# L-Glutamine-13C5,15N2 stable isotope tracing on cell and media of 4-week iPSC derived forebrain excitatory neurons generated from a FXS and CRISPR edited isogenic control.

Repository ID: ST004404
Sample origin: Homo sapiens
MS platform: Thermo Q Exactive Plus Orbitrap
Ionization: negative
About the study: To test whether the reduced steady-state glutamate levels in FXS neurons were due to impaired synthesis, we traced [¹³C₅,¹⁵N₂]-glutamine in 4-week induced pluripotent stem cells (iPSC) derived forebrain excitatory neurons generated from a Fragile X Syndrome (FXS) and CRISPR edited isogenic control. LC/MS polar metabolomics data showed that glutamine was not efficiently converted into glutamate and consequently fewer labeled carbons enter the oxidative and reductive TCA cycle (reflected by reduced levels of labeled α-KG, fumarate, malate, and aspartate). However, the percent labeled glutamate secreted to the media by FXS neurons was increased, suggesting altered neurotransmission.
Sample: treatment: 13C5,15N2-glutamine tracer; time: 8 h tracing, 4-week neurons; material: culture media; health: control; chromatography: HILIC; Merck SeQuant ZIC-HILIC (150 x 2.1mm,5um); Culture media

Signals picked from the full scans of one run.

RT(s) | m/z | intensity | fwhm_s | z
467 | 183.067 | 2.5e5 | 7 | -
467 | 89.013 | 2.1e5 | 7 | -
467 | 132.019 | 2.1e5 | 6 | -
467 | 140.045 | 1.8e5 | 7 | -
467 | 221.104 | 1.7e5 | 27 | -
467 | 158.035 | 1.7e5 | 7 | -
467 | 135.019 | 1.6e5 | 11 | -
467 | 115.050 | 1.6e5 | 10 | -
467 | 155.045 | 1.3e5 | 6 | -
467 | 239.140 | 1.3e5 | 21 | -
467 | 141.029 | 1.3e5 | 6 | -
467 | 149.054 | 1.2e5 | 6 | -
467 | 154.086 | 1.2e5 | 6 | -
467 | 172.051 | 1.1e5 | 6 | -
467 | 215.093 | 1.1e5 | 7 | -
467 | 97.003 | 1.1e5 | 6 | -
467 | 84.027 | 1.0e5 | 7 | -
467 | 218.104 | 1.0e5 | 7 | -
467 | 103.998 | 9.2e4 | 14 | -
467 | 197.082 | 8.6e4 | 6 | -
469 | 78.958 | 3.2e5 | 14 | -
469 | 155.035 | 2.1e5 | 6 | -
469 | 98.035 | 1.7e5 | 7 | -
469 | 417.188 | 1.1e5 | 16 | 1
469 | 126.055 | 1.0e5 | 27 | -
469 | 367.081 | 1.5e5 | 21 | -
470 | 237.124 | 5.3e5 | 52 | -
470 | 226.048 | 2.8e5 | 16 | -
470 | 72.992 | 2.7e5 | 27 | -
470 | 212.075 | 1.2e5 | 10 | -
470 | 334.126 | 1.1e5 | 11 | -
470 | 125.071 | 1.0e5 | 9 | -
470 | 357.142 | 9.0e4 | 17 | -
470 | 546.173 | 3.6e5 | 18 | -
471 | 160.081 | 4.9e5 | 18 | -
471 | 89.036 | 4.7e5 | 13 | -
471 | 114.027 | 2.5e5 | 27 | -
471 | 385.116 | 1.7e5 | 20 | 1
471 | 436.159 | 1.4e5 | 14 | 1
471 | 221.154 | 9.3e4 | 20 | -
471 | 470.115 | 9.1e4 | 14 | -
471 | 323.079 | 8.6e4 | 27 | -
472 | 270.066 | 1.1e5 | 20 | 1
473 | 305.124 | 6.1e5 | 8 | 1
473 | 201.078 | 4.8e5 | 10 | -
473 | 228.089 | 4.3e5 | 5 | -
473 | 184.062 | 4.3e5 | 10 | -
473 | 225.089 | 4.1e5 | 4 | -
473 | 83.012 | 3.8e5 | 37 | -
473 | 328.117 | 3.0e5 | 17 | 1
473 | 302.101 | 2.7e5 | 15 | -
473 | 229.084 | 2.5e5 | 4 | -
473 | 158.071 | 2.4e5 | 11 | -
473 | 232.084 | 2.3e5 | 4 | -
473 | 95.013 | 2.3e5 | 33 | -
473 | 226.073 | 2.3e5 | 4 | -
473 | 240.089 | 2.0e5 | 5 | -
473 | 176.082 | 2.0e5 | 11 | -
473 | 267.100 | 1.9e5 | 4 | -
473 | 316.117 | 1.9e5 | 12 | -
473 | 246.100 | 1.7e5 | 4 | -
473 | 223.073 | 1.7e5 | 4 | -
473 | 230.068 | 1.6e5 | 4 | -
473 | 92.046 | 1.6e5 | 11 | -
473 | 224.094 | 1.5e5 | 6 | -
473 | 227.104 | 1.5e5 | 3 | -
473 | 152.995 | 1.5e5 | 16 | -
473 | 269.116 | 1.4e5 | 6 | -
473 | 185.154 | 1.4e5 | 7 | -
473 | 236.077 | 1.4e5 | 20 | -
473 | 222.078 | 1.3e5 | 4 | -
473 | 271.095 | 1.3e5 | 4 | -
473 | 281.116 | 1.3e5 | 4 | -
473 | 264.101 | 1.2e5 | 4 | -
473 | 285.111 | 1.2e5 | 4 | -
473 | 294.111 | 1.2e5 | 4 | -
473 | 225.061 | 1.2e5 | 11 | -
473 | 205.052 | 1.1e5 | 16 | -
473 | 266.116 | 1.1e5 | 6 | -
473 | 231.089 | 1.0e5 | 6 | -
473 | 259.095 | 1.0e5 | 4 | -
473 | 273.111 | 1.0e5 | 4 | -
473 | 278.116 | 9.6e4 | 6 | -
473 | 270.111 | 9.5e4 | 4 | -
473 | 233.068 | 9.5e4 | 4 | -
473 | 370.113 | 9.4e4 | 17 | -
473 | 296.127 | 9.2e4 | 4 | -
473 | 229.072 | 8.9e4 | 6 | -
473 | 265.121 | 8.9e4 | 4 | -
473 | 280.095 | 8.5e4 | 4 | -
473 | 235.074 | 8.5e4 | 4 | -
473 | 227.093 | 8.3e4 | 6 | -
473 | 228.205 | 8.3e4 | 4 | -
473 | 221.067 | 8.2e4 | 7 | -
473 | 244.120 | 8.2e4 | 4 | -
474 | 152.065 | 5.9e5 | 8 | -
474 | 125.023 | 5.6e5 | 34 | -
474 | 383.100 | 5.2e5 | 17 | 1
474 | 95.979 | 3.6e5 | 38 | -
474 | 73.028 | 3.3e5 | 44 | -
474 | 152.063 | 2.8e5 | 14 | -
474 | 445.083 | 2.8e5 | 17 | -
474 | 174.016 | 2.7e5 | 11 | -
474 | 326.122 | 2.5e5 | 12 | -
474 | 152.082 | 2.2e5 | 14 | -
474 | 382.104 | 1.3e5 | 21 | -
474 | 392.103 | 1.3e5 | 12 | -
474 | 246.076 | 9.8e4 | 14 | -
474 | 297.244 | 8.2e4 | 58 | -
475 | 325.126 | 4.4e5 | 13 | 1
475 | 472.179 | 8.4e4 | 18 | -
476 | 75.007 | 7.8e5 | 113 | -
476 | 148.071 | 6.1e5 | 17 | -
476 | 133.064 | 4.3e5 | 17 | -
476 | 148.064 | 3.9e5 | 6 | -
476 | 331.141 | 3.5e5 | 11 | -
476 | 311.169 | 3.5e5 | 37 | -
476 | 132.045 | 3.4e5 | 20 | -
476 | 97.028 | 3.1e5 | 31 | -
476 | 96.976 | 2.8e5 | 68 | -
476 | 128.047 | 2.3e5 | 21 | -
476 | 150.071 | 2.2e5 | 14 | -
476 | 123.008 | 1.4e5 | 30 | -
476 | 117.055 | 1.3e5 | 11 | -
476 | 140.071 | 1.2e5 | 30 | -
476 | 330.142 | 1.1e5 | 13 | -
476 | 554.159 | 1.8e5 | 13 | -
476 | 410.114 | 1.3e5 | 12 | -
477 | 154.076 | 7.8e5 | 18 | -
477 | 173.046 | 7.8e5 | 11 | -
477 | 177.077 | 7.1e5 | 18 | -
477 | 137.035 | 7.0e5 | 18 | -
477 | 149.068 | 7.0e5 | 18 | -
477 | 125.035 | 7.0e5 | 7 | -
477 | 127.050 | 6.9e5 | 21 | -
477 | 189.053 | 6.8e5 | 31 | -
477 | 173.082 | 6.8e5 | 7 | -
477 | 164.046 | 6.7e5 | 6 | -
477 | 86.023 | 6.5e5 | 18 | -
477 | 74.023 | 6.3e5 | 10 | -
477 | 99.019 | 6.2e5 | 27 | -
477 | 111.055 | 6.1e5 | 7 | -
477 | 138.066 | 6.1e5 | 7 | -
477 | 158.046 | 5.8e5 | 14 | -
477 | 191.066 | 5.5e5 | 31 | -
477 | 111.019 | 5.5e5 | 8 | -
477 | 190.063 | 5.5e5 | 30 | -
477 | 185.082 | 5.4e5 | 10 | -
477 | 139.050 | 4.7e5 | 8 | -
477 | 228.089 | 4.3e5 | 4 | -
477 | 225.089 | 4.3e5 | 4 | -
477 | 108.055 | 4.2e5 | 21 | -
477 | 200.057 | 3.8e5 | 17 | -
477 | 205.072 | 3.7e5 | 17 | -
477 | 237.091 | 3.6e5 | 27 | 1
477 | 94.029 | 3.5e5 | 21 | -
477 | 135.029 | 3.5e5 | 21 | -
477 | 159.030 | 3.5e5 | 14 | -
477 | 230.104 | 3.5e5 | 4 | -
477 | 164.082 | 3.5e5 | 10 | -
477 | 140.045 | 3.2e5 | 10 | -
477 | 243.100 | 3.1e5 | 4 | -
477 | 96.008 | 3.0e5 | 7 | -
477 | 255.100 | 2.9e5 | 4 | -
477 | 241.084 | 2.9e5 | 4 | -
477 | 239.105 | 2.8e5 | 4 | -
477 | 242.105 | 2.4e5 | 5 | -
477 | 232.084 | 2.4e5 | 4 | -
477 | 223.073 | 2.3e5 | 4 | -
477 | 240.089 | 2.3e5 | 4 | -
477 | 194.083 | 2.2e5 | 23 | -
477 | 226.073 | 2.2e5 | 4 | -
477 | 218.067 | 2.2e5 | 24 | -
477 | 244.084 | 2.0e5 | 4 | -
477 | 227.105 | 1.9e5 | 4 | -
477 | 253.084 | 1.9e5 | 4 | -
477 | 93.045 | 1.9e5 | 18 | -
477 | 227.068 | 1.7e5 | 4 | -
477 | 115.050 | 1.7e5 | 18 | -
477 | 257.116 | 1.7e5 | 4 | -
477 | 252.100 | 1.6e5 | 6 | -
477 | 251.105 | 1.5e5 | 4 | -
477 | 141.030 | 1.5e5 | 7 | -
477 | 188.047 | 1.5e5 | 20 | -
477 | 349.095 | 1.4e5 | 14 | -
477 | 282.111 | 1.4e5 | 4 | -
477 | 238.085 | 1.4e5 | 4 | -
477 | 239.068 | 1.4e5 | 4 | -
477 | 215.009 | 1.4e5 | 26 | -
477 | 330.121 | 1.4e5 | 4 | -
477 | 231.089 | 1.3e5 | 4 | -
477 | 129.045 | 1.3e5 | 11 | -
477 | 242.068 | 1.3e5 | 4 | -
477 | 246.100 | 1.3e5 | 6 | -
477 | 281.116 | 1.3e5 | 4 | -
477 | 374.092 | 1.3e5 | 11 | -
477 | 245.079 | 1.2e5 | 4 | -
477 | 254.105 | 1.1e5 | 4 | -
477 | 222.078 | 1.1e5 | 4 | -
477 | 285.111 | 1.1e5 | 6 | -
